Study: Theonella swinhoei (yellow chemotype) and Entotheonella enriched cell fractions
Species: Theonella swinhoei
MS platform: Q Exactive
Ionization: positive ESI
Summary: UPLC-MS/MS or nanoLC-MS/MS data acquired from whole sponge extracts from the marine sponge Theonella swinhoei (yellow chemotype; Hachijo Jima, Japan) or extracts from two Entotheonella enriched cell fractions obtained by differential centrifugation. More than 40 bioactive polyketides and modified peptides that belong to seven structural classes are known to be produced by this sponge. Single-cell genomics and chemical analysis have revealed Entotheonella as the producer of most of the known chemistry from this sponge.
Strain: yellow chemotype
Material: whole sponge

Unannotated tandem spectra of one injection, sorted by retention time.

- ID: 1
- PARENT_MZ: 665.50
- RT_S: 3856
mz;Height
495.2655;1.00
496.2689;0.47
439.2026;0.45
359.0279;0.41
175.1329;0.28
295.2624;0.24
440.2060;0.18
551.3276;0.16
354.3727;0.14
157.1222;0.12
233.1744;0.12
383.1412;0.10
227.2006;0.10
497.2706;0.10
285.0092;0.09
225.0430;0.09
361.2737;0.09
552.3316;0.08
343.0541;0.08
239.0943;0.07
274.2524;0.07
648.6284;0.06
149.0447;0.06
299.0614;0.06
294.2792;0.06
257.2260;0.05
167.0553;0.05
275.2577;0.04
355.0703;0.04
258.2302;0.04
389.2683;0.04
277.2516;0.04
327.0759;0.03
324.9861;0.03
296.2653;0.03
145.1013;0.03

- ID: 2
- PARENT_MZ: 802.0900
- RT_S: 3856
mz;Height
413.2659;1.00
184.0733;0.59
299.0615;0.58
285.0094;0.49
355.0695;0.42
359.0279;0.41
225.0428;0.32
167.0339;0.29
301.1407;0.26
175.1329;0.26
223.0635;0.16
233.1747;0.11
414.2692;0.09
168.0373;0.08
268.9775;0.08
281.0503;0.06
227.0217;0.06
239.0943;0.06
167.0549;0.05
283.0294;0.05
300.0621;0.05
356.0708;0.05
344.9759;0.05
189.0162;0.04
341.0166;0.04
266.9983;0.04
286.0079;0.03
342.9971;0.03
415.0356;0.03
301.0594;0.03
429.0876;0.03
185.0768;0.03
360.0280;0.03
221.0843;0.03
226.0433;0.02
418.9949;0.02

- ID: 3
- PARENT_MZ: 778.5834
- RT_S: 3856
mz;Height
175.1329;1.00
227.2004;0.56
233.1745;0.54
167.0339;0.34
299.0612;0.34
225.0430;0.25
255.2317;0.21
355.0696;0.21
285.0088;0.20
359.0276;0.19
184.0734;0.16
291.2165;0.13
176.1365;0.11
737.4991;0.11
679.4595;0.10
223.0637;0.09
505.3336;0.09
621.4162;0.09
300.0615;0.08
447.2906;0.08
667.5197;0.07
563.3762;0.07
360.0297;0.07
239.0948;0.07
173.1178;0.07
241.1796;0.07
367.2688;0.07
259.1898;0.07
309.2262;0.07
356.0725;0.06
167.0548;0.06
234.1777;0.06
251.1848;0.05
349.2592;0.05
301.0590;0.05
283.2623;0.05

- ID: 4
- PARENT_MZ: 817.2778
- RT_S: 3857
mz;Height
184.0733;1.00
299.0614;0.29
285.0092;0.28
355.0696;0.17
359.0280;0.16
175.1329;0.15
225.0427;0.12
239.0947;0.12
300.0620;0.09
286.0095;0.09
233.1745;0.07
356.0704;0.07
301.0593;0.06
344.9754;0.06
185.0768;0.06
360.0282;0.06
287.0068;0.05
357.0683;0.05
268.9777;0.04
361.0255;0.04
221.0839;0.04
223.0630;0.03
240.0956;0.03
281.0506;0.03
418.9947;0.03
226.0433;0.03
345.9762;0.02
283.0279;0.02
227.0217;0.02
291.2159;0.02

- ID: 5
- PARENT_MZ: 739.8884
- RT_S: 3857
mz;Height
299.0614;1.00
175.1329;0.73
359.0280;0.43
233.1746;0.36
157.1223;0.26
344.9760;0.26
167.0554;0.25
225.0428;0.22
239.0948;0.19
300.0619;0.17
627.4887;0.16
285.0092;0.15
737.5019;0.14
360.0287;0.09
291.2160;0.09
355.0691;0.09
176.1362;0.08
628.4924;0.08
227.2001;0.07
159.1380;0.07
281.0504;0.07
415.0362;0.06
345.9767;0.06
563.3770;0.06
283.0304;0.05
679.4564;0.05
571.4291;0.05
621.4167;0.05
342.9965;0.05
367.2685;0.05
234.1780;0.05
505.3334;0.05
173.1175;0.04
574.0401;0.04
171.1378;0.04
447.2924;0.04

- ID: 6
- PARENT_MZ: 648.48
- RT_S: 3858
mz;Height
441.2916;1.00
347.1765;0.48
442.2946;0.31
591.3956;0.24
233.1743;0.24
291.1143;0.21
385.2291;0.16
295.2619;0.14
227.2002;0.13
592.3977;0.13
354.3727;0.13
189.1637;0.11
348.1794;0.10
299.0616;0.07
294.2797;0.07
291.2146;0.07
225.0423;0.06
403.2397;0.06
646.6193;0.06
259.2414;0.06
361.2735;0.05
386.2330;0.05
309.2260;0.05
443.2974;0.05
262.2528;0.04
235.0518;0.04
359.0260;0.04
423.2064;0.03
329.1671;0.02
296.2659;0.02
535.3338;0.02
285.0102;0.02
278.2834;0.02

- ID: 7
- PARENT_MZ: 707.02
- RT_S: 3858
mz;Height
175.1329;1.00
227.2005;0.66
157.1223;0.47
339.3004;0.45
233.1743;0.41
399.1179;0.33
525.2592;0.30
343.0546;0.25
184.0733;0.24
453.2184;0.21
327.0786;0.20
225.0432;0.19
299.0609;0.18
495.2666;0.17
149.0233;0.14
469.1967;0.13
349.2881;0.13
285.0085;0.11
321.2537;0.11
579.3605;0.10
359.0285;0.10
311.2694;0.10
353.3150;0.10
340.3022;0.10
526.2602;0.10
159.1376;0.09
291.2157;0.09
176.1362;0.08
400.1187;0.08
355.0696;0.08
199.1690;0.07
255.2318;0.06
454.2209;0.06
251.1840;0.06
234.1777;0.06
367.2689;0.05

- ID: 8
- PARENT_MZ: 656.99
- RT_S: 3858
mz;Height
175.1330;1.00
233.1747;0.43
157.1223;0.42
227.2006;0.21
293.2258;0.14
311.2362;0.12
176.1363;0.10
636.6263;0.09
291.2157;0.08
171.1169;0.08
145.1013;0.08
213.1635;0.08
309.2262;0.08
149.0236;0.08
251.1827;0.08
159.1380;0.08
296.2942;0.07
227.1789;0.07
278.2840;0.07
173.1327;0.07
314.3044;0.07
563.3757;0.06
159.1167;0.06
199.1472;0.06
157.1012;0.06
299.0621;0.06
225.0426;0.06
367.2677;0.05
239.0948;0.05
269.2262;0.05
294.2274;0.05
234.1788;0.05
193.1433;0.03
185.1322;0.03
215.1629;0.03
209.1321;0.03

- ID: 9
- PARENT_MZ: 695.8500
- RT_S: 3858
mz;Height
175.1328;1.00
233.1744;0.48
296.2946;0.46
278.2839;0.42
157.1223;0.38
314.3047;0.34
149.0233;0.34
581.3192;0.30
455.1809;0.17
294.2784;0.17
299.0615;0.16
276.2683;0.16
285.0092;0.15
399.1180;0.15
582.3235;0.15
359.0292;0.13
676.6621;0.13
297.2979;0.12
291.2144;0.12
355.0698;0.12
343.0551;0.11
227.2005;0.11
157.0863;0.10
525.2579;0.10
505.3327;0.10
389.2488;0.10
279.2670;0.09
447.2903;0.09
225.0419;0.09
159.1380;0.09
526.2624;0.09
678.6465;0.08
456.1818;0.08
677.6620;0.08
176.1364;0.08
171.1377;0.07

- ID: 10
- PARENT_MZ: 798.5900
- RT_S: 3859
mz;Height
167.0339;1.00
285.0090;0.44
299.0614;0.39
355.0694;0.30
359.0275;0.27
175.1328;0.17
225.0424;0.16
300.0623;0.14
286.0096;0.13
356.0701;0.11
227.2003;0.11
287.0071;0.11
360.0289;0.10
233.1748;0.10
357.0685;0.09
168.0375;0.09
301.0594;0.08
223.0639;0.08
796.5518;0.07
361.0250;0.07
268.9781;0.07
283.0281;0.05
281.0510;0.05
167.0560;0.05
279.1584;0.04
226.0432;0.04
239.0953;0.04
266.9980;0.03
341.0190;0.03
269.9783;0.03
227.0212;0.02

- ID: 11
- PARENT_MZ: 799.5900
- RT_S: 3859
mz;Height
167.0339;1.00
175.1329;0.22
299.0612;0.18
285.0089;0.18
355.0695;0.12
225.0428;0.10
359.0282;0.10
233.1747;0.10
168.0374;0.10
301.0596;0.06
300.0622;0.05
286.0089;0.05
287.0072;0.05
279.1590;0.05
356.0678;0.05
361.0267;0.05
184.0736;0.04
360.0278;0.04
357.0666;0.04
268.9777;0.04
223.0634;0.04
227.2005;0.04
239.0947;0.04
291.2169;0.03
281.0510;0.03

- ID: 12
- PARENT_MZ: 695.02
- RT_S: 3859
mz;Height
175.1329;1.00
233.1746;0.53
296.2946;0.48
278.2840;0.45
314.3050;0.42
157.1223;0.41
581.3218;0.37
149.0234;0.27
455.1796;0.25
399.1178;0.23
525.2591;0.21
276.2686;0.19
294.2792;0.19
582.3247;0.19
227.2003;0.16
676.6605;0.14
291.2168;0.13
359.0277;0.12
176.1365;0.12
159.1378;0.11
297.2985;0.11
299.0615;0.11
343.0534;0.11
678.6418;0.10
285.0099;0.10
315.3087;0.10
658.6490;0.09
677.6639;0.09
456.1824;0.09
332.3164;0.09
355.0694;0.09
367.2683;0.09
526.2640;0.09
583.3259;0.08
251.1842;0.08
309.2269;0.08
